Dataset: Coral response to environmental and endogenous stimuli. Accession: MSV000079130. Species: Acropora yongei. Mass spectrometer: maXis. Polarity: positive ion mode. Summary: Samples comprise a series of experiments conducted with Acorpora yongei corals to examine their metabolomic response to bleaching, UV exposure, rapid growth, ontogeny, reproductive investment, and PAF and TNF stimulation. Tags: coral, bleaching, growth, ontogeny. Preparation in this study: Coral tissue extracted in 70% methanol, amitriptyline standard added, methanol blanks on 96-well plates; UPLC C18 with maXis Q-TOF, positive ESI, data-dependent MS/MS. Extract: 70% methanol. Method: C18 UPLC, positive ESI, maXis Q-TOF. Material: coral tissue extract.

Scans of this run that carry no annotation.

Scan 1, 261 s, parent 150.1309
+++ [over 30%]: [120.0833, 134.0979, 135.1052]
++ [10 to 30%]: [136.1102, 150.1281]
+ [up to 10%]: [91.0544, 93.0719, 97.9906, 105.0539, 108.0820, 109.8895, 116.9340, 117.0562, 118.0617, 118.0768, 119.0693, 121.0889, 122.1004, 122.9661, 123.1184, 131.9999, 136.9546, 137.0198, 137.1100, 137.9649]

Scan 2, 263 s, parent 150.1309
+++ [over 30%]: [134.0977, 135.1050]
++ [10 to 30%]: [116.9320, 120.0820, 136.1086, 150.1278]
+ [up to 10%]: [91.0573, 94.0748, 96.0598, 103.0543, 106.0619, 107.0747, 108.0799, 115.0580, 119.0736, 121.0848, 122.0608, 122.1011, 134.9451, 136.0757, 136.1406, 139.0023, 140.9448]

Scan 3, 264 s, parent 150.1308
+++ [over 30%]: [134.0975, 135.1051]
++ [10 to 30%]: [120.0821, 150.1283]
+ [up to 10%]: [91.0554, 91.0706, 93.0689, 95.0754, 100.9580, 104.0101, 105.0662, 106.0701, 107.0755, 112.9607, 116.9347, 117.0611, 118.0639, 121.0865, 133.0854, 135.0631, 136.1078, 137.1131, 137.1294, 138.1380, 139.0634, 139.9261, 144.0379]

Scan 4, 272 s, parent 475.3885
+++ [over 30%]: [133.0507, 207.0694, 223.0668, 473.3157]
++ [10 to 30%]: [149.0459, 150.0439, 160.0163, 200.0776, 208.0735, 224.0612, 225.0413, 227.0640, 241.0744, 301.1371, 310.8214, 313.8497, 318.8726, 320.8943, 331.2074, 341.8161, 342.9208, 347.8658, 349.0249, 355.3966, 356.8275, 365.8155, 366.8325, 366.8783, 377.9193, 382.8253, 387.1362, 392.8782, 412.8976, 418.1877, 419.9150, 472.7762]

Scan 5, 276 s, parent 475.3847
+++ [over 30%]: [207.0697, 223.0657]
++ [10 to 30%]: [133.0509, 146.1064, 149.0482, 151.0207, 167.0572, 200.0629, 202.0583, 208.0732, 209.0878, 217.0646, 219.0070, 225.0464, 225.0636, 226.0367, 228.9061, 242.0798, 267.1382, 290.8896, 293.1750, 295.1923, 296.1265, 313.8322, 329.9050, 339.2199, 345.4242, 346.9127, 354.9317, 368.4009, 394.8848, 402.8858, 409.8986, 432.8306, 441.4310, 473.3128]

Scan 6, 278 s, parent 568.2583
+++ [over 30%]: [277.1798, 351.2184]
++ [10 to 30%]: [137.0608, 249.1862, 278.1842, 352.2233, 383.2416]
+ [up to 10%]: [97.0707, 107.0540, 125.0581, 137.0182, 138.0651, 143.0839, 145.1073, 149.0947, 165.0882, 167.1067, 173.0214, 179.1095, 180.1131, 203.1786, 231.1759, 232.1966, 241.1570, 259.1726, 279.1836, 353.2167, 364.2089, 367.9005, 380.8109, 384.2423, 407.0305, 426.7900, 427.2794, 470.2998, 488.8695]

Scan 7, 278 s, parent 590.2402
+++ [over 30%]: [207.9968, 405.2214]
++ [10 to 30%]: [277.1791, 406.2328, 425.2373, 428.8646, 503.1973]
+ [up to 10%]: [241.1608, 249.1123, 249.1846, 278.1836, 295.2023, 383.2325, 388.9120, 395.3315, 407.2226, 412.1577, 423.2334, 430.8245, 432.7806, 434.6871, 440.8581, 444.9626, 453.8644, 458.8343, 459.2095, 459.9988, 473.5033, 481.9550, 486.2022, 491.4603, 498.9713, 507.8929, 532.1575, 544.2120, 576.3482]

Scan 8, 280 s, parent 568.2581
+++ [over 30%]: [277.1797, 351.2189]
++ [10 to 30%]: [121.9947, 123.1183, 137.0639, 137.1292, 138.0746, 141.0486, 167.1143, 203.1874, 213.1590, 231.1831, 242.0485, 249.1872, 258.1607, 278.1879, 311.3442, 321.8430, 349.9436, 352.2191, 361.1938, 364.2190, 378.8249, 383.2420, 403.8606, 407.4279, 423.8143, 424.4496, 426.1528, 435.9243, 451.5016, 453.8727, 455.8039, 456.7646, 458.4889, 512.0453]

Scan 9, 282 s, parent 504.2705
+++ [over 30%]: [163.1582, 212.9151, 223.1317, 306.0576, 337.2506, 421.3354, 430.0979, 466.1400, 486.2495, 487.2597]
++ [10 to 30%]: [148.1267, 149.0437, 205.1638, 213.1620, 241.2010, 291.1508, 308.1047, 365.1687, 369.0428, 374.8267, 382.8759, 393.3122, 397.1857, 398.8294, 405.8310, 418.1917, 435.2434, 440.7244, 449.8035, 450.2341, 452.2464, 468.2408, 472.2700, 477.1437, 488.2923, 497.2303]

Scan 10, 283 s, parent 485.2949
+++ [over 30%]: [223.1585, 237.1662, 272.9249, 315.3500, 320.8908, 327.0879, 327.2607, 327.9019, 337.2544, 355.8208, 363.8390, 366.4211, 367.9503, 376.8795, 384.8764, 387.8219, 388.8948, 401.8758, 406.8461, 408.3086, 409.3145, 412.2896, 413.2710, 414.2981, 423.8229, 424.7986, 426.0095, 427.7693, 430.2908, 430.3327, 431.0231, 436.8436, 439.8060, 449.3269, 456.2592, 467.3269]

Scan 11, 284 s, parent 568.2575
+++ [over 30%]: [184.0734, 277.1805, 278.1882, 351.2161]
++ [10 to 30%]: [106.0505, 111.0462, 123.1184, 137.0619, 166.0922, 168.0575, 173.0239, 179.1051, 203.1777, 221.1889, 231.1801, 241.1579, 249.1872, 279.1863, 295.1939, 335.1053, 347.8549, 352.2203, 366.8670, 378.8447, 383.2380, 414.8412, 415.8389, 419.3323, 425.9110, 431.1141, 431.1820, 463.0347, 498.4962, 506.7772, 537.2431, 546.3129]

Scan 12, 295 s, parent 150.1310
+++ [over 30%]: [134.0988, 135.1057]
++ [10 to 30%]: [120.0822, 136.1091, 150.1287]
+ [up to 10%]: [95.0720, 96.9964, 103.0543, 106.0669, 107.0775, 108.0924, 109.0670, 115.0583, 116.9339, 117.0863, 118.0671, 119.0786, 121.0871, 122.1006, 123.1008, 125.0782, 131.9748, 134.9407, 135.0399, 135.1440, 136.0757, 139.0673, 148.1147]

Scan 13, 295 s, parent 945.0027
+++ [over 30%]: [158.9683, 332.1609, 338.3409, 643.2600, 718.2955, 778.6812, 788.6815, 848.9734, 888.4469, 944.9977]
++ [10 to 30%]: [442.3013, 450.8892, 453.2630, 554.7554, 764.7275, 777.7985, 835.6025, 943.0580]

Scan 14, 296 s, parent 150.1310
+++ [over 30%]: [134.0986, 135.1058]
++ [10 to 30%]: [120.0825, 136.1110, 150.1302]
+ [up to 10%]: [91.0706, 93.0584, 93.0772, 94.0632, 95.0742, 106.0664, 107.0736, 109.8979, 110.9812, 117.0691, 119.0758, 121.0863, 122.0168, 131.9588, 132.0777, 134.8309, 135.8598, 137.1107, 137.1713, 148.1123]

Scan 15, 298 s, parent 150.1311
+++ [over 30%]: [134.0983, 135.1055]
++ [10 to 30%]: [120.0808, 136.1079, 150.1285]
+ [up to 10%]: [91.0535, 92.9586, 93.0707, 105.0571, 106.0722, 107.0738, 110.0899, 115.0623, 118.0673, 121.0833, 122.0608, 122.0957, 132.0800, 133.0928, 134.9464, 135.1441, 136.0786, 138.0865, 148.1153]

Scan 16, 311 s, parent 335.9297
+++ [over 30%]: [128.0716, 129.0690, 138.9366, 166.0613, 195.0969, 196.9219, 219.9091, 221.1296, 224.9070, 234.9523, 243.9442, 244.0095, 244.9149, 247.9453, 248.9334, 255.9211, 258.8809, 260.9117, 262.9346, 274.8959, 275.1519, 277.8854, 279.0644, 280.0127, 280.1059, 286.9419, 286.9958, 289.1325, 292.9024, 294.8994, 294.9257, 295.1648, 301.0543, 312.9145, 318.8832, 330.9323]

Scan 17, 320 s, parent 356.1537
+++ [over 30%]: [131.0036, 156.0367, 194.0978, 212.9204, 228.0582, 275.1225, 293.0537, 313.1496]
++ [10 to 30%]: [98.9782, 103.0584, 107.0913, 119.0201, 143.0014, 158.9965, 173.0197, 178.0335, 182.0335, 189.0433, 199.0306, 200.0428, 201.0065, 213.0083, 218.9218, 219.0508, 229.1050, 233.8953, 237.0633, 261.0290, 276.1317, 276.8843, 294.0554, 311.0668, 314.1555, 326.1422, 330.9021, 331.1599]

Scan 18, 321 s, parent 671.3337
+++ [over 30%]: [119.0854, 127.0379, 161.0978, 163.0615, 173.1325, 175.1477, 197.1356, 201.1263, 215.1817, 229.1962, 239.1819, 257.1906, 276.2030, 331.2322]
++ [10 to 30%]: [105.0723, 109.1020, 127.0782, 133.1022, 135.0823, 135.1193, 159.1155, 161.1340, 164.1564, 169.1017, 175.1156, 189.1582, 196.0880, 213.1663, 216.1851, 219.1427, 230.2019, 240.1827, 258.1952, 267.1661, 275.2002, 332.2286]

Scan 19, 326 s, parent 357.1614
+++ [over 30%]: [147.0308, 156.0380, 194.0976, 195.1046, 228.0582, 275.1244, 276.1302, 293.0555, 357.1580]
++ [10 to 30%]: [95.0870, 131.0026, 133.1061, 155.0291, 158.0287, 158.9982, 160.0842, 170.0802, 177.0065, 182.0341, 185.0156, 191.0233, 191.0406, 200.0437, 201.0050, 203.0223, 217.0441, 219.0546, 237.0623, 245.0302, 261.0261, 275.0475, 311.0629, 313.1484, 315.1656, 316.1686, 355.2795]

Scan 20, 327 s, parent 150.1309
+++ [over 30%]: [134.0983, 135.1056]
++ [10 to 30%]: [120.0834, 150.1304]
+ [up to 10%]: [91.0573, 92.9528, 94.0632, 96.0812, 103.0583, 106.0671, 107.0737, 116.9313, 120.1096, 121.0865, 132.0891, 134.0335, 135.1356, 136.1094, 137.1130, 139.0986]

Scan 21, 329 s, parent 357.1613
+++ [over 30%]: [156.0391, 191.0267, 191.0460, 194.0921, 228.0557, 237.0592, 276.1284, 357.1616]
++ [10 to 30%]: [98.9801, 101.0080, 111.0190, 127.0434, 131.0041, 141.0300, 148.0349, 157.0372, 161.1311, 170.0084, 185.1588, 192.9626, 195.1057, 200.0430, 201.0059, 219.0189, 219.0497, 221.1624, 229.1984, 234.0840, 240.8831, 267.1237, 273.9617, 275.1224, 289.1333, 312.0693, 313.2122, 315.2336]

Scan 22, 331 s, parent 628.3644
+++ [over 30%]: [445.2916]
++ [10 to 30%]: [207.9957, 396.3813, 405.3008, 427.2779, 429.2924, 446.3007, 520.9970, 569.2816, 570.2925]
+ [up to 10%]: [104.0182, 124.0831, 131.0869, 146.9808, 179.1424, 254.1192, 285.2432, 311.8822, 319.2496, 346.9165, 357.6553, 406.3045, 423.3047, 428.2813, 435.1649, 447.2946, 453.0555, 477.7225, 498.2475, 508.2882, 525.0522, 525.2550, 551.2729, 552.0355, 569.3388, 571.2791]

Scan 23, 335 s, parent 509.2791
+++ [over 30%]: [509.2736]
++ [10 to 30%]: [321.0445, 443.1600]
+ [up to 10%]: [107.0892, 156.0363, 170.9960, 187.1409, 197.9204, 202.8957, 203.0545, 218.9542, 250.9394, 253.1084, 284.9365, 295.8905, 297.9137, 300.9372, 339.8619, 342.8513, 342.9029, 347.0391, 361.8416, 377.3629, 380.0894, 388.0339, 394.8101, 406.8264, 417.8342, 417.9725, 426.3714, 437.9261, 450.8261, 464.0205, 480.9514, 491.2537, 507.3512]

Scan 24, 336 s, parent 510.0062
+++ [over 30%]: [104.1085, 324.9139, 360.0338, 375.8061, 424.8108, 508.2206]
++ [10 to 30%]: [104.1298, 133.0882, 234.1294, 251.1268, 259.1948, 307.1658, 331.1676, 338.9156, 345.2392, 347.3724, 375.0387, 388.8925, 427.0657, 427.4606, 428.8483, 428.8772, 429.1616, 437.9589, 440.8708, 442.3722, 442.8327, 445.1265, 449.1664, 451.1172, 457.8119, 469.1312, 483.9407, 486.7730, 489.1646, 507.2633]

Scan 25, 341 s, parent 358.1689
+++ [over 30%]: [147.0312, 156.0379, 158.9982, 228.0578, 277.1385, 293.0539, 317.1768]
++ [10 to 30%]: [95.0866, 111.0210, 131.0038, 170.9961, 182.0327, 196.1088, 199.0280, 201.0070, 217.0372, 219.0183, 220.0596, 229.0566, 237.0637, 261.0277, 278.1424, 294.0526, 309.0451, 335.1881, 335.2553]
+ [up to 10%]: [97.0304, 112.9882, 155.0337, 159.1213, 177.0415, 183.0497, 253.8970, 268.1326, 299.9055, 311.0688]

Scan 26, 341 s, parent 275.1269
+++ [over 30%]: [131.0031, 147.0329, 149.0113, 156.0366, 158.9966]
++ [10 to 30%]: [94.0245, 98.9749, 112.9943, 118.0297, 119.0210, 124.9914, 129.0713, 152.9855, 167.0205, 173.0136, 191.0218, 194.9374, 203.0207, 214.9148, 219.0158, 227.0261, 233.0382]
+ [up to 10%]: [96.0129, 102.0176, 105.0314, 110.0126, 111.0221, 112.0298, 114.0356, 117.0216, 119.0910, 125.0168, 128.0221, 136.0756, 162.0872, 163.0286]

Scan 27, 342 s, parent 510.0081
+++ [over 30%]: [104.1106, 121.0602, 155.0681, 158.9933, 171.0842, 171.1206, 215.1772, 230.1965, 239.1799, 240.1915, 257.1874, 275.1202, 334.8720, 349.2487, 351.0094, 375.0349, 388.7865, 404.0529, 407.9667, 411.8024, 419.1365, 429.0008, 442.0374, 458.4807, 462.5164, 493.2794, 494.2749]
++ [10 to 30%]: [105.0681, 109.1044, 173.1322, 187.1158, 213.1638, 277.1262, 367.1108, 397.0628, 400.8669]

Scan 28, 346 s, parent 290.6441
+++ [over 30%]: [125.0015, 184.0746, 240.1003]
++ [10 to 30%]: [104.1083, 112.9921, 162.9493, 166.0652, 180.9595, 181.0271, 192.9576]
+ [up to 10%]: [117.0723, 126.0013, 128.9899, 136.9302, 145.1041, 153.0231, 154.9441, 158.1012, 161.0635, 165.0260, 184.0423, 196.9525, 198.9736, 210.0910, 210.9697, 222.0204, 228.9807, 237.0802, 240.0302, 245.0881, 251.1034, 252.0987, 263.0969, 269.1037, 271.1138, 273.1195]

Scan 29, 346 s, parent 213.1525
+++ [over 30%]: [107.0887, 111.0434, 125.0609, 126.0661, 135.0815]
++ [10 to 30%]: [91.0553, 93.0717, 97.9590, 105.0714, 106.9676, 110.9769, 111.0105, 115.9685, 117.0862, 118.8804, 121.0655, 124.0542, 124.9735, 125.9834, 127.9478, 129.0703, 130.0825, 135.1170, 136.1185, 137.0587, 138.0652, 139.0739, 142.0740, 144.0616, 148.0928, 159.1112, 165.9023, 172.9949, 195.0579, 196.9917, 200.9441]

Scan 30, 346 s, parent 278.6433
+++ [over 30%]: [125.0009, 181.0262, 184.0743, 185.0746, 240.0316, 240.1018]
++ [10 to 30%]: [97.0335, 98.9873, 104.1102, 112.0150, 112.9920, 131.0005, 134.9438, 135.0791, 136.9359, 139.0285, 141.0251, 158.0422, 162.9490, 166.0632, 167.0381, 170.0420, 180.9603, 190.0568, 196.9190, 197.0894, 204.0195, 210.9623, 213.9189, 222.0154, 222.0390, 235.1333, 259.1082]
+ [up to 10%]: [133.0012, 183.9081, 237.1844]
